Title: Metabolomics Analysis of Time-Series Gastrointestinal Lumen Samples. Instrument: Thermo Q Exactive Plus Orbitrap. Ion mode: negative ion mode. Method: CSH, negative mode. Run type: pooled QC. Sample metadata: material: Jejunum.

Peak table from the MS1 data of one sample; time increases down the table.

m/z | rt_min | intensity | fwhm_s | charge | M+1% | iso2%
137.026 | 1.69 | 4.3e5 | 4 | - | - | -
507.440 | 1.69 | 3.9e5 | 3 | - | - | -
417.222 | 1.69 | 3.9e5 | 3 | - | - | -
529.421 | 1.69 | 3.1e5 | 3 | - | - | -
321.203 | 1.69 | 2.9e5 | 3 | - | - | -
585.490 | 1.69 | 2.7e5 | 3 | 1 | 54 | -
569.363 | 1.69 | 2.4e5 | 6 | - | - | -
397.202 | 1.69 | 1.7e5 | 2 | - | - | -
393.294 | 1.69 | 1.5e5 | 4 | - | - | -
293.209 | 1.69 | 1.5e5 | 3 | - | - | -
337.199 | 1.69 | 1.4e5 | 3 | - | - | -
311.175 | 1.70 | 1.9e5 | 4 | - | - | -
551.342 | 1.70 | 1.3e5 | 3 | - | - | -
209.933 | 1.71 | 1.6e5 | 8 | - | - | -
387.229 | 1.72 | 1.1e6 | 3 | 1 | 25 | 35
210.930 | 1.72 | 5.8e5 | 19 | - | - | -
234.974 | 1.72 | 3.6e5 | 72 | - | - | -
397.258 | 1.72 | 2.7e5 | 3 | - | - | -
116.971 | 1.72 | 1.5e5 | 4 | - | - | -
352.928 | 1.72 | 1.3e5 | 3 | - | - | -
438.297 | 1.72 | 1.1e5 | 2 | - | - | -
307.227 | 1.72 | 5.5e5 | 4 | 1 | 30 | -
254.960 | 1.72 | 2.5e5 | 12 | - | - | -
279.232 | 1.72 | 2.4e5 | 5 | - | - | -
288.908 | 1.72 | 2.0e5 | 10 | - | - | -
299.005 | 1.72 | 1.7e5 | 9 | - | - | -
197.047 | 1.72 | 1.1e5 | 6 | - | - | -
135.034 | 1.73 | 2.0e5 | 14 | - | - | -
414.886 | 1.74 | 1.3e5 | 4 | - | - | -
212.926 | 1.75 | 2.4e5 | 4 | - | - | -
137.026 | 1.75 | 3.8e5 | 7 | - | - | -
233.923 | 1.75 | 2.5e5 | 9 | - | - | -
166.031 | 1.75 | 2.3e5 | 3 | - | - | -
606.376 | 1.75 | 1.9e5 | 2 | - | - | -
212.096 | 1.75 | 1.7e5 | 4 | - | - | -
262.020 | 1.75 | 1.5e5 | 4 | - | - | -
393.283 | 1.75 | 1.1e5 | 3 | - | - | -
554.344 | 1.76 | 5.1e5 | 4 | 1 | 37 | -
368.245 | 1.76 | 3.5e5 | 23 | - | - | -
494.324 | 1.76 | 3.0e5 | 2 | - | - | -
261.133 | 1.76 | 1.9e5 | 3 | - | - | -
240.869 | 1.76 | 1.7e5 | 2 | - | - | -
323.219 | 1.76 | 1.6e5 | 3 | - | - | -
445.220 | 1.76 | 1.6e5 | 2 | - | - | -
650.363 | 1.77 | 3.0e5 | 3 | - | - | -
337.214 | 1.77 | 1.7e5 | 2 | - | - | -
235.972 | 1.78 | 1.4e5 | 2 | - | - | -
478.199 | 1.79 | 7.0e5 | 5 | - | - | -
141.000 | 1.79 | 6.9e5 | 17 | - | - | -
382.295 | 1.79 | 5.0e5 | 3 | 1 | 28 | -
358.250 | 1.79 | 3.5e5 | 3 | - | - | -
202.986 | 1.79 | 1.6e5 | 11 | - | - | -
479.193 | 1.79 | 4.4e5 | 4 | 1 | 21 | -
313.216 | 1.79 | 3.6e5 | 3 | - | - | -
812.578 | 1.79 | 2.3e5 | 2 | - | - | -
259.242 | 1.79 | 2.0e5 | 3 | - | - | -
555.174 | 1.79 | 1.1e5 | 3 | - | - | -
635.506 | 1.80 | 8.1e5 | 3 | 1 | 44 | -
466.292 | 1.80 | 6.1e5 | 3 | 1 | 18 | -
371.219 | 1.80 | 6.0e5 | 3 | 1 | 19 | -
467.237 | 1.80 | 4.7e5 | 4 | 1 | 18 | -
447.218 | 1.80 | 4.1e5 | 4 | 1 | 21 | -
461.221 | 1.80 | 3.1e5 | 4 | - | - | -
543.223 | 1.80 | 2.1e5 | 3 | - | - | -
711.457 | 1.80 | 1.2e5 | 2 | - | - | -
488.282 | 1.81 | 5.0e5 | 4 | - | - | -
387.214 | 1.81 | 4.9e5 | 3 | - | - | -
325.213 | 1.81 | 4.4e5 | 4 | - | - | -
361.190 | 1.83 | 6.4e5 | 5 | 1 | 23 | 41
419.255 | 1.83 | 2.8e5 | 3 | - | - | -
236.970 | 1.83 | 1.5e5 | 5 | - | - | -
212.089 | 1.83 | 5.6e5 | 7 | - | - | -
139.005 | 1.83 | 3.3e5 | 4 | - | - | -
462.297 | 1.83 | 2.4e5 | 3 | - | - | -
551.342 | 1.83 | 1.3e5 | 2 | - | - | -
163.111 | 1.84 | 1.8e5 | 6 | - | - | -
374.893 | 1.84 | 1.7e5 | 4 | - | - | -
256.235 | 1.84 | 1.4e5 | 5 | - | - | -
213.135 | 1.84 | 1.3e5 | 3 | - | - | -
363.230 | 1.85 | 6.6e5 | 3 | 1 | 28 | -
116.971 | 1.85 | 1.5e5 | 3 | - | - | -
299.005 | 1.86 | 1.5e5 | 5 | - | - | -
240.869 | 1.86 | 1.3e5 | 4 | - | - | -
474.852 | 1.86 | 1.2e5 | 2 | - | - | -
314.927 | 1.86 | 2.8e5 | 5 | - | - | -
212.092 | 1.86 | 2.7e5 | 6 | - | - | -
517.337 | 1.86 | 1.7e5 | 3 | - | - | -
577.358 | 1.87 | 9.4e5 | 3 | 1 | 34 | -
553.313 | 1.87 | 8.4e5 | 3 | 1 | 42 | 33
286.911 | 1.87 | 5.0e5 | 5 | - | - | -
232.978 | 1.87 | 4.4e5 | 5 | - | - | -
288.908 | 1.87 | 2.5e5 | 5 | - | - | -
310.901 | 1.87 | 2.4e5 | 5 | - | - | -
292.945 | 1.87 | 1.9e5 | 5 | - | - | -
353.087 | 1.87 | 1.9e5 | 4 | - | - | -
336.963 | 1.87 | 1.2e5 | 3 | - | - | -
414.886 | 1.87 | 1.2e5 | 4 | - | - | -
358.945 | 1.87 | 1.2e5 | 3 | - | - | -
197.047 | 1.87 | 1.2e5 | 4 | - | - | -
210.930 | 1.88 | 5.3e5 | 5 | - | - | -
292.890 | 1.88 | 3.3e5 | 5 | - | - | -
215.003 | 1.88 | 3.1e5 | 5 | - | - | -
323.219 | 1.88 | 2.6e5 | 3 | - | - | -
212.926 | 1.88 | 2.4e5 | 6 | - | - | -
211.227 | 1.88 | 1.9e5 | 2 | - | - | -
396.929 | 1.88 | 1.6e5 | 4 | - | - | -
209.933 | 1.88 | 1.3e5 | 4 | - | - | -
335.076 | 1.89 | 2.2e5 | 5 | - | - | -
339.199 | 1.89 | 1.5e5 | 2 | - | - | -
283.263 | 1.90 | 3.3e5 | 6 | - | - | -
380.214 | 1.91 | 6.1e5 | 2 | - | - | -
465.298 | 1.91 | 4.7e5 | 3 | - | - | -
455.192 | 1.91 | 4.1e5 | 5 | - | - | -
657.439 | 1.92 | 1.0e6 | 2 | - | - | -
464.282 | 1.92 | 9.7e5 | 2 | - | - | -
443.237 | 1.92 | 9.2e5 | 5 | - | - | -
325.237 | 1.92 | 8.4e5 | 4 | - | - | -
343.244 | 1.92 | 8.3e5 | 2 | - | - | -
345.240 | 1.92 | 7.8e5 | 2 | - | - | -
139.868 | 1.92 | 3.8e5 | 2 | - | - | -
417.265 | 1.92 | 2.8e5 | 4 | - | - | -
663.456 | 1.93 | 1.1e6 | 3 | 1 | 62 | -
363.214 | 1.93 | 3.1e5 | 5 | - | - | -
304.210 | 1.93 | 9.9e5 | 2 | - | - | -
437.220 | 1.94 | 6.8e5 | 5 | - | - | -
369.241 | 1.95 | 7.6e5 | 4 | - | - | -
607.493 | 1.95 | 6.3e5 | 2 | - | - | -
375.273 | 1.96 | 4.0e5 | 2 | - | - | -
155.000 | 1.97 | 4.2e5 | 35 | - | - | -
423.218 | 1.97 | 2.5e5 | 2 | - | - | -
253.216 | 1.98 | 2.3e5 | 6 | - | - | -
431.300 | 1.98 | 1.3e5 | 2 | - | - | -
137.026 | 1.99 | 4.7e5 | 4 | - | - | -
461.289 | 2.00 | 4.7e5 | 3 | - | - | -
437.245 | 2.00 | 3.7e5 | 3 | 1 | 27 | -
135.034 | 2.00 | 2.3e5 | 4 | - | - | -
200.948 | 2.00 | 1.4e5 | 3 | - | - | -
148.111 | 2.00 | 1.3e5 | 3 | - | - | -
116.971 | 2.00 | 1.3e5 | 3 | - | - | -
213.133 | 2.00 | 1.2e5 | 6 | - | - | -
427.230 | 2.00 | 1.1e5 | 1 | - | - | -
582.376 | 2.00 | 5.6e5 | 3 | 1 | 35 | -
411.250 | 2.00 | 3.1e5 | 3 | - | - | -
425.235 | 2.00 | 1.9e5 | 3 | - | - | -
503.212 | 2.00 | 1.7e5 | 3 | - | - | -
327.289 | 2.00 | 1.4e5 | 5 | - | - | -
332.269 | 2.00 | 1.2e5 | 4 | - | - | -
418.912 | 2.00 | 1.2e5 | 2 | - | - | -
553.313 | 2.01 | 3.0e5 | 3 | 1 | 39 | -
577.357 | 2.01 | 3.0e5 | 3 | 1 | 33 | -
133.013 | 2.01 | 2.7e5 | 5 | - | - | -
335.076 | 2.01 | 2.1e5 | 7 | - | - | -
212.926 | 2.01 | 2.1e5 | 3 | - | - | -
445.220 | 2.01 | 1.4e5 | 5 | - | - | -
213.019 | 2.01 | 1.3e5 | 4 | - | - | -
311.168 | 2.02 | 2.5e5 | 21 | - | - | -
288.908 | 2.03 | 2.8e5 | 6 | - | - | -
437.289 | 2.03 | 2.6e5 | 3 | 1 | 19 | -
124.967 | 2.03 | 2.0e5 | 7 | - | - | -
413.245 | 2.03 | 1.8e5 | 3 | - | - | -
209.933 | 2.03 | 1.7e5 | 5 | - | - | -
286.911 | 2.03 | 5.8e5 | 6 | - | - | -
325.274 | 2.04 | 2.9e5 | 3 | 1 | 30 | -
480.308 | 2.04 | 1.9e5 | 3 | - | - | -
212.048 | 2.05 | 1.6e5 | 7 | - | - | -
212.133 | 2.06 | 1.1e6 | 4 | - | - | -
292.890 | 2.06 | 3.3e5 | 13 | 1 | 14 | -
212.126 | 2.06 | 2.7e5 | 1 | - | - | -
375.274 | 2.06 | 6.8e5 | 3 | 1 | 22 | -
299.005 | 2.06 | 1.9e5 | 12 | - | - | -
202.986 | 2.06 | 1.6e5 | 3 | - | - | -
116.927 | 2.06 | 1.5e5 | 7 | - | - | -
148.112 | 2.06 | 1.4e5 | 4 | - | - | -
214.080 | 2.07 | 7.1e5 | 5 | - | - | -
351.229 | 2.07 | 1.2e5 | 3 | - | - | -
414.886 | 2.08 | 1.9e5 | 7 | - | - | -
336.909 | 2.08 | 1.4e5 | 8 | - | - | -
474.852 | 2.08 | 1.4e5 | 2 | - | - | -
358.945 | 2.08 | 1.3e5 | 3 | - | - | -
336.963 | 2.08 | 1.2e5 | 7 | - | - | -
633.508 | 2.08 | 1.1e5 | 2 | - | - | -
175.952 | 2.08 | 1.1e5 | 7 | - | - | -
396.274 | 2.09 | 2.3e5 | 3 | - | - | -
477.248 | 2.09 | 1.2e5 | 3 | - | - | -
621.508 | 2.09 | 5.1e5 | 3 | 1 | 54 | -
363.220 | 2.09 | 4.9e5 | 4 | 1 | 14 | 73
212.089 | 2.09 | 4.6e5 | 9 | - | - | -
367.211 | 2.09 | 2.0e5 | 2 | - | - | -
396.929 | 2.09 | 1.8e5 | 6 | - | - | -
198.058 | 2.09 | 1.6e5 | 8 | - | - | -
419.278 | 2.09 | 1.3e5 | 3 | - | - | -
213.135 | 2.09 | 1.3e5 | 2 | - | - | -
349.235 | 2.10 | 6.9e5 | 3 | 1 | 21 | -
254.960 | 2.10 | 2.9e5 | 15 | - | - | -
205.158 | 2.10 | 2.7e5 | 21 | - | - | -
441.196 | 2.10 | 2.1e5 | 3 | - | - | -
265.147 | 2.10 | 1.8e5 | 4 | - | - | -
246.980 | 2.10 | 1.5e5 | 12 | - | - | -
213.133 | 2.10 | 1.4e5 | 14 | - | - | -
301.216 | 2.11 | 5.6e5 | 7 | - | - | -
212.926 | 2.11 | 2.8e5 | 7 | - | - | -
211.226 | 2.11 | 2.2e5 | 7 | - | - | -
374.893 | 2.11 | 2.0e5 | 12 | - | - | -
434.931 | 2.11 | 1.4e5 | 3 | - | - | -
292.945 | 2.12 | 2.0e5 | 12 | - | - | -
434.860 | 2.13 | 1.1e5 | 3 | - | - | -
212.058 | 2.14 | 5.1e5 | 23 | - | - | -
116.971 | 2.14 | 1.7e5 | 3 | - | - | -
218.005 | 2.14 | 1.9e5 | 21 | - | - | -
223.019 | 2.14 | 1.3e5 | 10 | - | - | -
286.911 | 2.15 | 5.4e5 | 4 | - | - | -
210.930 | 2.15 | 5.2e5 | 5 | - | - | -
288.908 | 2.15 | 2.7e5 | 4 | - | - | -
310.901 | 2.15 | 2.4e5 | 7 | - | - | -
262.020 | 2.15 | 1.5e5 | 4 | - | - | -
353.087 | 2.15 | 1.4e5 | 3 | - | - | -
445.220 | 2.15 | 1.3e5 | 3 | - | - | -
209.933 | 2.15 | 1.1e5 | 4 | - | - | -
155.945 | 2.16 | 3.7e5 | 21 | - | - | -
227.201 | 2.16 | 1.4e5 | 7 | - | - | -
370.243 | 2.16 | 1.2e5 | 2 | - | - | -
144.973 | 2.16 | 1.2e5 | 5 | - | - | -
212.133 | 2.16 | 1.0e6 | 3 | 1 | 11 | -
142.977 | 2.16 | 2.8e5 | 15 | - | - | -
419.255 | 2.16 | 2.3e5 | 5 | - | - | -
469.264 | 2.16 | 2.1e5 | 8 | 1 | 38 | -
135.034 | 2.16 | 2.0e5 | 10 | - | - | -
114.935 | 2.16 | 1.7e5 | 5 | - | - | -
327.289 | 2.17 | 8.0e5 | 3 | 1 | 19 | -
212.020 | 2.17 | 7.5e5 | 2 | - | - | -
232.978 | 2.17 | 4.7e5 | 21 | - | - | -
137.026 | 2.17 | 4.7e5 | 11 | - | - | -
133.013 | 2.17 | 3.5e5 | 8 | - | - | -
202.944 | 2.17 | 2.6e5 | 5 | - | - | -
409.243 | 2.17 | 1.3e5 | 4 | - | - | -
199.169 | 2.17 | 1.1e5 | 4 | - | - | -
561.378 | 2.18 | 6.4e5 | 3 | 1 | 39 | -
163.111 | 2.18 | 1.8e5 | 8 | - | - | -
331.266 | 2.19 | 1.0e6 | 8 | 1 | 22 | -
568.360 | 2.19 | 9.9e5 | 3 | 1 | 39 | -
664.379 | 2.19 | 6.2e5 | 3 | 1 | 31 | -
508.339 | 2.19 | 4.6e5 | 4 | 1 | 32 | -
341.268 | 2.19 | 4.3e5 | 3 | - | - | -
375.274 | 2.19 | 2.7e5 | 2 | - | - | -
650.363 | 2.19 | 2.5e5 | 2 | - | - | -
558.331 | 2.19 | 2.4e5 | 3 | - | - | -
166.031 | 2.19 | 2.2e5 | 22 | - | - | -
565.360 | 2.19 | 2.2e5 | 3 | - | - | -
145.594 | 2.19 | 2.2e5 | 3 | - | - | -
479.277 | 2.19 | 1.8e5 | 5 | - | - | -
236.970 | 2.19 | 1.7e5 | 4 | - | - | -
1105.738 | 2.19 | 1.6e5 | 2 | - | - | -
477.248 | 2.19 | 1.6e5 | 3 | - | - | -
666.358 | 2.19 | 1.5e5 | 4 | - | - | -
284.267 | 2.19 | 1.4e5 | 2 | - | - | -
293.175 | 2.20 | 5.1e5 | 5 | - | - | -
377.271 | 2.20 | 4.8e5 | 5 | 1 | 12 | -
135.034 | 2.20 | 2.3e5 | 8 | - | - | -
584.355 | 2.20 | 2.1e5 | 3 | - | - | -
269.248 | 2.20 | 1.4e5 | 3 | - | - | -
116.933 | 2.20 | 1.2e5 | 6 | - | - | -
368.246 | 2.20 | 3.4e5 | 18 | - | - | -
396.274 | 2.20 | 2.7e5 | 3 | - | - | -
463.327 | 2.20 | 2.5e5 | 4 | - | - | -
419.277 | 2.20 | 2.4e5 | 2 | - | - | -
325.183 | 2.20 | 2.2e5 | 20 | - | - | -
156.996 | 2.20 | 1.8e5 | 12 | - | - | -
519.269 | 2.20 | 1.5e5 | 3 | - | - | -
659.523 | 2.21 | 1.1e6 | 3 | 1 | 49 | -
358.150 | 2.21 | 3.4e5 | 8 | - | - | -
212.055 | 2.21 | 2.6e5 | 20 | - | - | -
463.293 | 2.21 | 2.1e5 | 3 | - | - | -
393.283 | 2.21 | 1.9e5 | 8 | - | - | -
433.333 | 2.21 | 1.8e5 | 4 | - | - | -
235.972 | 2.21 | 1.7e5 | 3 | - | - | -
487.337 | 2.21 | 1.7e5 | 2 | - | - | -
405.226 | 2.22 | 3.6e5 | 3 | - | - | -
212.093 | 2.22 | 3.4e5 | 20 | - | - | -
490.297 | 2.22 | 2.0e5 | 4 | - | - | -
212.020 | 2.23 | 1.1e6 | 3 | - | - | -
479.212 | 2.23 | 7.8e5 | 4 | 1 | 27 | 22
156.942 | 2.23 | 3.5e5 | 21 | - | - | -
212.052 | 2.23 | 2.0e5 | 15 | - | - | -
212.099 | 2.23 | 1.7e5 | 7 | - | - | -
341.224 | 2.23 | 1.7e5 | 2 | - | - | -
382.276 | 2.23 | 1.5e5 | 3 | - | - | -
406.321 | 2.23 | 5.4e5 | 3 | - | - | -
637.521 | 2.23 | 3.7e5 | 4 | 1 | 55 | -
373.234 | 2.23 | 1.6e5 | 3 | - | - | -
116.024 | 2.23 | 1.5e5 | 8 | - | - | -
212.133 | 2.24 | 1.1e6 | 4 | - | - | -
173.956 | 2.24 | 5.0e5 | 21 | - | - | -
562.311 | 2.24 | 3.0e5 | 3 | - | - | -
233.923 | 2.24 | 2.3e5 | 5 | - | - | -
363.206 | 2.24 | 1.5e5 | 2 | - | - | -
282.251 | 2.25 | 1.4e5 | 9 | - | - | -
213.019 | 2.25 | 1.3e5 | 13 | - | - | -
171.138 | 2.25 | 1.3e5 | 5 | - | - | -
157.085 | 2.25 | 1.2e5 | 3 | - | - | -
175.952 | 2.25 | 1.1e5 | 4 | - | - | -
174.952 | 2.26 | 9.4e5 | 22 | - | - | -
137.026 | 2.26 | 4.0e5 | 4 | - | - | -
401.289 | 2.26 | 8.3e5 | 3 | 1 | 21 | -
210.930 | 2.26 | 5.5e5 | 6 | - | - | -
377.245 | 2.26 | 3.3e5 | 3 | - | - | -
414.886 | 2.26 | 1.7e5 | 4 | - | - | -
335.076 | 2.26 | 1.6e5 | 4 | - | - | -
209.933 | 2.26 | 1.1e5 | 4 | - | - | -
286.911 | 2.27 | 5.3e5 | 5 | - | - | -
215.003 | 2.27 | 4.2e5 | 5 | - | - | -
314.927 | 2.27 | 3.4e5 | 5 | - | - | -
445.220 | 2.27 | 1.5e5 | 5 | - | - | -
336.909 | 2.27 | 1.4e5 | 3 | - | - | -
358.945 | 2.27 | 1.3e5 | 3 | - | - | -
353.087 | 2.27 | 1.2e5 | 3 | - | - | -
336.963 | 2.27 | 1.1e5 | 4 | - | - | -
310.901 | 2.28 | 2.3e5 | 5 | - | - | -
374.893 | 2.28 | 1.9e5 | 5 | - | - | -
116.971 | 2.28 | 1.7e5 | 3 | - | - | -
234.920 | 2.29 | 3.5e5 | 6 | - | - | -
288.908 | 2.29 | 2.6e5 | 5 | - | - | -
127.000 | 2.29 | 2.3e5 | 7 | - | - | -
396.929 | 2.29 | 1.5e5 | 5 | - | - | -
202.986 | 2.29 | 1.3e5 | 4 | - | - | -
287.910 | 2.29 | 1.1e5 | 2 | - | - | -
143.106 | 2.31 | 2.1e5 | 10 | - | - | -
212.926 | 2.31 | 2.0e5 | 3 | - | - | -
283.263 | 2.31 | 7.2e5 | 18 | - | - | -
354.238 | 2.31 | 5.4e5 | 2 | - | - | -
313.190 | 2.32 | 1.1e6 | 4 | - | - | -
536.472 | 2.32 | 8.1e5 | 3 | - | - | -
319.245 | 2.32 | 5.6e5 | 4 | - | - | -
609.439 | 2.32 | 5.5e5 | 4 | - | - | -
356.234 | 2.32 | 4.8e5 | 2 | - | - | -
356.214 | 2.32 | 4.5e5 | 4 | - | - | -
431.193 | 2.32 | 4.3e5 | 5 | - | - | -
463.326 | 2.32 | 4.0e5 | 1 | - | - | -
340.253 | 2.33 | 8.2e5 | 3 | - | - | -
440.282 | 2.33 | 6.9e5 | 4 | - | - | -
616.458 | 2.33 | 5.1e5 | 4 | - | - | -
315.253 | 2.33 | 6.8e5 | 2 | - | - | -
254.113 | 2.34 | 1.1e6 | 2 | - | - | -
256.358 | 2.34 | 1.1e6 | 2 | - | - | -
214.079 | 2.34 | 9.6e5 | 37 | - | - | -
393.266 | 2.34 | 8.4e5 | 3 | - | - | -
304.210 | 2.34 | 6.3e5 | 3 | - | - | -
127.868 | 2.34 | 3.8e5 | 3 | - | - | -
588.509 | 2.35 | 9.1e5 | 3 | - | - | -
176.948 | 2.35 | 9.0e5 | 4 | - | - | -
317.249 | 2.35 | 8.7e5 | 2 | - | - | -
141.000 | 2.35 | 8.1e5 | 26 | - | - | -
212.127 | 2.37 | 9.8e5 | 6 | - | - | -
256.157 | 2.37 | 5.4e5 | 2 | - | - | -
430.198 | 2.38 | 1.5e5 | 2 | - | - | -
401.289 | 2.39 | 7.8e5 | 3 | 1 | 27 | -
137.026 | 2.39 | 5.2e5 | 6 | - | - | -
455.351 | 2.39 | 3.7e5 | 3 | - | - | -
501.240 | 2.39 | 2.2e5 | 2 | - | - | -
212.055 | 2.40 | 2.8e5 | 8 | - | - | -
377.271 | 2.40 | 2.4e5 | 10 | - | - | -
469.264 | 2.40 | 2.2e5 | 7 | - | - | -
212.099 | 2.40 | 1.7e5 | 4 | - | - | -
142.977 | 2.41 | 2.3e5 | 8 | - | - | -
246.980 | 2.41 | 1.4e5 | 3 | - | - | -
201.024 | 2.41 | 1.1e5 | 3 | - | - | -
254.960 | 2.42 | 2.9e5 | 7 | - | - | -
133.013 | 2.42 | 2.3e5 | 7 | - | - | -
280.235 | 2.42 | 1.3e5 | 3 | - | - | -
209.933 | 2.42 | 1.2e5 | 7 | - | - | -
212.064 | 2.42 | 1.1e6 | 10 | - | - | -
267.232 | 2.42 | 9.6e5 | 4 | 1 | 15 | -
184.042 | 2.42 | 2.9e5 | 9 | - | - | -
374.893 | 2.42 | 2.0e5 | 6 | - | - | -
202.944 | 2.42 | 1.9e5 | 6 | - | - | -
166.031 | 2.42 | 1.8e5 | 7 | - | - | -
212.926 | 2.42 | 1.7e5 | 6 | - | - | -
213.133 | 2.42 | 1.4e5 | 4 | - | - | -
287.910 | 2.42 | 1.2e5 | 2 | - | - | -
215.003 | 2.43 | 3.5e5 | 8 | - | - | -
314.927 | 2.43 | 3.0e5 | 7 | - | - | -
223.019 | 2.43 | 1.3e5 | 6 | - | - | -
210.930 | 2.44 | 5.8e5 | 8 | - | - | -
173.956 | 2.44 | 4.9e5 | 8 | 1 | 18 | 19
292.890 | 2.44 | 3.3e5 | 7 | - | - | -
124.967 | 2.44 | 1.6e5 | 7 | - | - | -
155.945 | 2.45 | 3.4e5 | 8 | - | - | -
116.971 | 2.45 | 1.7e5 | 6 | - | - | -
163.111 | 2.45 | 1.3e5 | 8 | - | - | -
236.970 | 2.45 | 1.3e5 | 4 | - | - | -
213.021 | 2.45 | 1.2e5 | 7 | - | - | -
116.024 | 2.45 | 1.2e5 | 2 | - | - | -
234.920 | 2.45 | 3.1e5 | 8 | - | - | -
212.092 | 2.45 | 3.1e5 | 7 | - | - | -
233.923 | 2.45 | 2.5e5 | 7 | - | - | -
336.909 | 2.45 | 1.2e5 | 5 | - | - | -
414.886 | 2.46 | 1.7e5 | 7 | - | - | -
286.911 | 2.47 | 5.9e5 | 7 | - | - | -
288.908 | 2.47 | 3.0e5 | 6 | - | - | -
310.901 | 2.47 | 2.8e5 | 7 | - | - | -
299.005 | 2.47 | 1.9e5 | 6 | - | - | -
